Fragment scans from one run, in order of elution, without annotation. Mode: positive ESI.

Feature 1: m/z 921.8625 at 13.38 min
[921.856, 100.0]  [59.063, 5.8]
[861.832, 1.4]  [861.602, 1.3]
[861.877, 1.1]  [861.942, 1.1]
[817.850, 0.8]  [685.438, 0.7]
[757.899, 0.6]

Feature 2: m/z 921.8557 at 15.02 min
[921.855, 100.0]  [59.063, 5.7]
[861.859, 1.8]  [886.746, 1.1]
[861.594, 1.1]  [843.999, 1.0]
[861.968, 0.6]  [685.424, 0.5]

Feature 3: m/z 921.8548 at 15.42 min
[921.855, 100.0]  [59.063, 5.9]
[861.911, 1.4]  [903.944, 1.1]
[861.607, 1.0]  [844.019, 0.9]
[757.866, 0.8]  [861.818, 0.8]
[841.951, 0.6]  [861.576, 0.5]

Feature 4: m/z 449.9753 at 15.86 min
[449.976, 100.0]  [268.996, 84.3]
[346.867, 51.9]  [186.994, 51.3]
[59.063, 41.2]  [389.950, 38.1]
[322.950, 32.7]  [307.942, 32.0]
[389.926, 31.7]  [304.940, 29.9]
[389.877, 25.4]  [104.994, 24.2]
[278.992, 21.5]  [406.031, 17.3]
[195.035, 15.0]  [284.957, 14.5]
[432.888, 13.4]  [364.871, 12.3]
[304.974, 11.2]  [128.954, 7.3]

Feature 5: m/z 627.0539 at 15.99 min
[239.000, 100.0]  [433.027, 74.3]
[609.044, 66.0]  [393.038, 47.8]
[627.052, 35.1]  [217.017, 15.1]
[462.949, 12.5]  [450.973, 8.7]
[567.034, 8.0]  [544.958, 7.4]
[380.951, 7.3]  [237.082, 6.9]
[432.978, 6.2]  [566.957, 5.3]
[348.872, 4.2]  [462.819, 4.0]
[411.042, 3.8]  [567.203, 3.6]
[504.939, 3.4]  [488.906, 3.3]
[454.972, 3.2]  [195.035, 3.1]

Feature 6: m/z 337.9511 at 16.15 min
[337.952, 100.0]  [280.094, 36.9]
[195.036, 34.6]  [252.850, 27.4]
[192.828, 20.4]  [277.959, 19.5]
[237.083, 18.7]  [116.969, 14.9]
[59.062, 13.8]  [320.966, 12.3]
[104.992, 8.2]  [277.914, 7.3]
[321.310, 6.6]  [279.092, 6.5]
[278.019, 6.1]  [202.052, 5.9]
[144.104, 5.0]  [128.953, 5.0]
[321.264, 4.9]  [277.987, 4.6]
[220.833, 4.4]  [201.046, 4.2]

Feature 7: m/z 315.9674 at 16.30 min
[284.964, 100.0]  [274.969, 65.8]
[315.966, 55.2]  [212.905, 45.3]
[299.258, 43.8]  [154.852, 40.5]
[281.248, 36.9]  [285.969, 34.8]
[196.902, 32.9]  [272.008, 29.9]
[230.899, 29.8]  [302.937, 28.3]
[229.965, 27.5]  [105.029, 26.9]
[256.963, 26.0]  [274.933, 22.2]
[292.947, 22.1]  [172.828, 22.0]
[120.982, 21.0]  [62.983, 20.9]
[214.874, 19.6]  [257.249, 19.2]

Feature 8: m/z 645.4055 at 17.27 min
[645.408, 100.0]  [626.994, 14.9]
[450.980, 11.0]  [59.063, 7.4]
[585.176, 1.8]  [472.957, 1.6]
[348.874, 1.6]  [585.247, 1.4]
[541.003, 1.1]  [503.173, 0.9]
[364.876, 0.9]  [346.868, 0.8]
[347.868, 0.7]  [584.943, 0.7]
[585.163, 0.7]  [540.875, 0.7]
[585.278, 0.5]

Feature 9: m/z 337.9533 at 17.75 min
[337.952, 100.0]  [252.851, 32.3]
[280.097, 19.4]  [277.954, 17.6]
[192.828, 17.5]  [195.036, 17.2]
[320.967, 12.0]  [116.969, 8.2]
[59.062, 6.8]  [237.080, 6.7]
[216.947, 6.1]  [217.951, 5.9]
[279.098, 5.8]  [220.915, 5.4]
[104.992, 5.0]  [278.019, 4.7]
[144.103, 4.3]  [321.271, 3.5]
[220.840, 3.3]  [176.837, 3.1]
[158.011, 2.6]  [201.043, 2.6]

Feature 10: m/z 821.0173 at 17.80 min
[626.996, 100.0]  [821.018, 49.8]
[450.978, 10.6]  [540.886, 8.1]
[177.112, 4.7]  [541.902, 4.5]
[584.952, 3.9]  [625.983, 3.8]
[133.086, 3.7]  [740.877, 3.2]
[636.838, 3.2]  [353.039, 3.1]

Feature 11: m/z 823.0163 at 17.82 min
[628.994, 100.0]  [823.017, 39.6]
[452.971, 11.7]  [542.890, 10.9]
[627.990, 6.5]  [177.111, 4.8]
[638.825, 4.2]  [760.868, 4.1]
[221.137, 3.9]  [658.767, 3.8]
[698.836, 3.7]  [762.980, 3.6]
[133.085, 3.3]  [353.063, 3.1]
[89.058, 3.1]  [742.886, 3.0]

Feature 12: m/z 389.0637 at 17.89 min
[195.036, 100.0]  [116.968, 28.4]
[371.054, 20.1]  [389.064, 7.5]
[134.979, 4.3]

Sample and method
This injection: run type: standard; method: positive ion mode; material: lipid standards
Study: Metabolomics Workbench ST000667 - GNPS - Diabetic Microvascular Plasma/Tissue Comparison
